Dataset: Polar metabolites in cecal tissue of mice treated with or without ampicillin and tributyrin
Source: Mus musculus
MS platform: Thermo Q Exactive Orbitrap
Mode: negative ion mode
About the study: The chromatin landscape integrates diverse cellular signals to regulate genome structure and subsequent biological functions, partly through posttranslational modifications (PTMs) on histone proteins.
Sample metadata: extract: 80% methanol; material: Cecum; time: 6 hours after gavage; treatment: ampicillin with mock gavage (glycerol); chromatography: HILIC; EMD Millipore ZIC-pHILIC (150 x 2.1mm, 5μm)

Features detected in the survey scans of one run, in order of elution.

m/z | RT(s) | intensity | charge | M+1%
555.137 | 838 | 2.3e5 | 1 | 21
538.145 | 838 | 8.4e4 | - | -
450.107 | 838 | 5.7e4 | - | -
201.802 | 840 | 4.7e5 | - | -
252.062 | 840 | 9.9e4 | - | -
355.124 | 840 | 9.4e4 | - | -
508.111 | 840 | 8.1e4 | 1 | 18
584.113 | 840 | 6.0e4 | - | -
401.130 | 842 | 4.7e5 | - | -
242.034 | 842 | 3.9e5 | - | -
127.006 | 842 | 2.1e5 | - | -
433.113 | 842 | 1.0e5 | - | -
468.140 | 842 | 3.1e5 | - | -
605.155 | 844 | 7.3e4 | 1 | 32
874.597 | 844 | 5.3e4 | 1 | 55
250.020 | 845 | 1.7e5 | - | -
146.059 | 845 | 9.5e4 | - | -
124.044 | 845 | 6.5e4 | - | -
668.056 | 846 | 5.0e5 | 1 | 17
793.071 | 846 | 4.1e5 | 1 | 22
503.043 | 846 | 6.2e4 | 1 | 16
348.087 | 847 | 2.5e5 | - | -
81.953 | 847 | 2.1e5 | - | -
374.036 | 847 | 8.3e4 | - | -
166.029 | 847 | 8.3e4 | - | -
113.055 | 847 | 7.5e4 | - | -
559.169 | 847 | 1.2e5 | 1 | 23
123.962 | 849 | 4.9e5 | - | -
127.051 | 849 | 4.8e5 | - | -
111.947 | 849 | 2.0e5 | - | -
123.828 | 849 | 1.5e5 | - | -
63.962 | 849 | 1.3e5 | - | -
413.134 | 849 | 1.3e5 | - | -
106.981 | 849 | 1.0e5 | - | -
80.965 | 849 | 9.0e4 | - | -
254.034 | 849 | 8.8e4 | - | -
293.011 | 849 | 5.8e4 | - | -
286.978 | 849 | 5.0e4 | - | -
473.102 | 849 | 6.9e4 | - | -
124.186 | 851 | 1.2e5 | - | -
148.044 | 851 | 8.8e4 | - | -
93.973 | 851 | 8.2e4 | - | -
465.129 | 851 | 1.0e5 | - | -
340.115 | 853 | 1.1e5 | - | -
399.095 | 853 | 7.3e4 | - | -
143.035 | 855 | 6.1e4 | - | -
235.044 | 855 | 5.5e4 | - | -
230.013 | 856 | 1.5e5 | - | -
60.009 | 856 | 1.1e5 | - | -
191.995 | 856 | 8.4e4 | - | -
473.058 | 857 | 7.7e4 | 1 | 17
211.001 | 858 | 2.2e5 | - | -
369.084 | 858 | 2.2e5 | - | -
116.072 | 858 | 8.2e4 | - | -
138.987 | 858 | 6.4e4 | - | -
116.047 | 858 | 4.9e4 | - | -
314.019 | 860 | 5.7e4 | - | -
338.077 | 860 | 5.3e4 | - | -
168.043 | 860 | 5.0e4 | - | -
493.047 | 861 | 1.0e5 | 1 | 22
771.064 | 861 | 7.6e4 | 1 | 19
443.048 | 861 | 7.4e4 | 1 | 15
106.041 | 862 | 2.9e5 | - | -
339.074 | 862 | 2.7e5 | - | -
269.014 | 862 | 2.7e5 | - | -
191.037 | 862 | 2.0e5 | - | -
316.034 | 862 | 2.0e5 | - | -
365.053 | 862 | 1.8e5 | 1 | 12
122.025 | 862 | 1.4e5 | - | -
331.072 | 862 | 5.8e4 | - | -
99.020 | 862 | 5.2e4 | - | -
321.076 | 862 | 5.1e4 | - | -
383.063 | 862 | 4.9e4 | - | -
521.034 | 863 | 1.0e5 | 1 | 13
537.008 | 863 | 5.6e4 | 1 | 13
646.050 | 863 | 4.9e4 | 1 | 19
103.999 | 864 | 2.3e5 | - | -
389.073 | 864 | 2.1e5 | 1 | 15
275.088 | 864 | 1.7e5 | - | -
327.086 | 864 | 1.6e5 | - | -
60.009 | 864 | 1.3e5 | - | -
286.978 | 864 | 7.1e4 | - | -
133.014 | 864 | 5.3e4 | - | -
464.108 | 864 | 6.8e4 | - | -
71.014 | 866 | 4.4e5 | - | -
59.014 | 866 | 3.7e5 | - | -
271.004 | 866 | 1.9e5 | - | -
144.006 | 866 | 1.6e5 | - | -
208.986 | 866 | 1.6e5 | - | -
206.030 | 866 | 1.4e5 | - | -
254.015 | 866 | 1.3e5 | - | -
217.016 | 866 | 1.2e5 | - | -
205.035 | 866 | 1.1e5 | - | -
114.056 | 866 | 9.6e4 | - | -
205.072 | 866 | 7.2e4 | - | -
268.018 | 866 | 5.9e4 | - | -
214.072 | 866 | 5.4e4 | - | -
239.140 | 866 | 5.3e4 | - | -
164.984 | 866 | 5.2e4 | - | -
237.040 | 866 | 5.1e4 | - | -
515.143 | 866 | 1.0e5 | - | -
488.145 | 866 | 5.4e4 | 1 | 24
113.036 | 868 | 5.1e5 | 1 | 3
57.034 | 868 | 4.3e5 | - | -
245.078 | 868 | 2.4e5 | 1 | 10
121.030 | 868 | 2.3e5 | - | -
83.014 | 868 | 2.1e5 | - | -
119.035 | 868 | 2.0e5 | - | -
161.009 | 868 | 1.7e5 | - | -
231.098 | 868 | 1.6e5 | - | -
105.019 | 868 | 1.3e5 | - | -
230.067 | 868 | 1.1e5 | - | -
262.013 | 868 | 1.0e5 | - | -
196.000 | 868 | 9.8e4 | - | -
237.062 | 868 | 9.5e4 | - | -
383.047 | 868 | 9.5e4 | - | -
209.067 | 868 | 9.0e4 | - | -
95.025 | 868 | 7.2e4 | - | -
226.012 | 868 | 7.0e4 | - | -
226.083 | 868 | 5.5e4 | - | -
175.061 | 868 | 4.9e4 | - | -
236.005 | 868 | 4.9e4 | - | -
628.177 | 868 | 1.2e5 | 1 | 27
117.019 | 870 | 4.8e5 | - | -
114.020 | 870 | 2.0e5 | - | -
273.028 | 870 | 1.9e5 | - | -
264.109 | 870 | 1.7e5 | - | -
123.902 | 870 | 1.6e5 | - | -
140.072 | 870 | 1.1e5 | - | -
180.067 | 870 | 8.6e4 | - | -
256.086 | 870 | 7.9e4 | - | -
127.999 | 870 | 5.3e4 | - | -
179.997 | 870 | 5.1e4 | - | -
125.900 | 872 | 5.9e4 | - | -
503.120 | 872 | 1.7e5 | 1 | 18
644.147 | 872 | 8.0e4 | 1 | 25
541.122 | 872 | 7.0e4 | 1 | 18
454.085 | 872 | 6.3e4 | - | -
107.036 | 874 | 1.4e5 | - | -
224.056 | 874 | 5.7e4 | - | -
318.076 | 874 | 5.0e4 | - | -
443.122 | 874 | 6.1e4 | 1 | 16
509.040 | 874 | 5.2e4 | - | -
299.025 | 876 | 3.3e5 | - | -
245.093 | 876 | 1.6e5 | 1 | 18
298.028 | 876 | 8.6e4 | - | -
78.959 | 876 | 7.5e4 | - | -
110.036 | 876 | 5.9e4 | - | -
132.057 | 876 | 5.1e4 | - | -
787.117 | 876 | 1.6e5 | 1 | 26
509.094 | 876 | 1.1e5 | 1 | 25
499.038 | 876 | 7.0e4 | 1 | 18
458.115 | 876 | 5.7e4 | 1 | 24
106.041 | 877 | 2.4e5 | - | -
159.066 | 877 | 5.1e4 | - | -
545.153 | 878 | 4.7e5 | 1 | 19
465.104 | 878 | 1.3e5 | - | -
544.156 | 878 | 1.0e5 | - | -
511.055 | 878 | 9.7e4 | 1 | 23
510.058 | 878 | 6.7e4 | - | -
537.168 | 878 | 5.7e4 | - | -
473.132 | 878 | 5.2e4 | 1 | 22
221.047 | 879 | 4.7e5 | 1 | 7
391.109 | 879 | 1.7e5 | 1 | 14
425.091 | 879 | 9.1e4 | - | -
387.078 | 879 | 7.3e4 | - | -
239.048 | 879 | 6.4e4 | - | -
412.078 | 879 | 5.2e4 | - | -
502.073 | 880 | 3.3e5 | - | -
556.165 | 880 | 1.9e5 | 1 | 19
547.170 | 880 | 1.5e5 | 1 | 21
858.161 | 880 | 1.4e5 | 1 | 36
688.099 | 880 | 1.0e5 | - | -
690.115 | 880 | 7.5e4 | - | -
451.087 | 880 | 6.3e4 | 1 | 14
558.182 | 880 | 5.0e4 | - | -
395.063 | 881 | 4.5e5 | 1 | 13
240.045 | 881 | 2.7e5 | - | -
413.074 | 881 | 2.0e5 | - | -
220.051 | 881 | 1.2e5 | - | -
235.021 | 881 | 6.9e4 | - | -
407.081 | 881 | 5.1e4 | - | -
497.143 | 881 | 2.4e5 | 1 | 18
603.139 | 881 | 8.2e4 | 1 | 23
755.110 | 881 | 5.9e4 | 1 | 26
394.067 | 883 | 1.1e5 | - | -
158.046 | 883 | 6.6e4 | - | -
542.114 | 883 | 2.5e5 | - | -
508.155 | 883 | 1.8e5 | 1 | 20
619.190 | 883 | 1.8e5 | 1 | 26
563.183 | 883 | 1.1e5 | 1 | 26
566.050 | 883 | 7.3e4 | 1 | 18
837.197 | 883 | 5.7e4 | 1 | 31
111.009 | 885 | 4.1e5 | - | -
258.062 | 885 | 6.7e4 | - | -
343.124 | 885 | 6.2e4 | - | -
144.067 | 885 | 5.4e4 | - | -
550.100 | 885 | 1.8e5 | 1 | 18
630.202 | 885 | 1.6e5 | 1 | 22
519.157 | 885 | 1.1e5 | 1 | 23
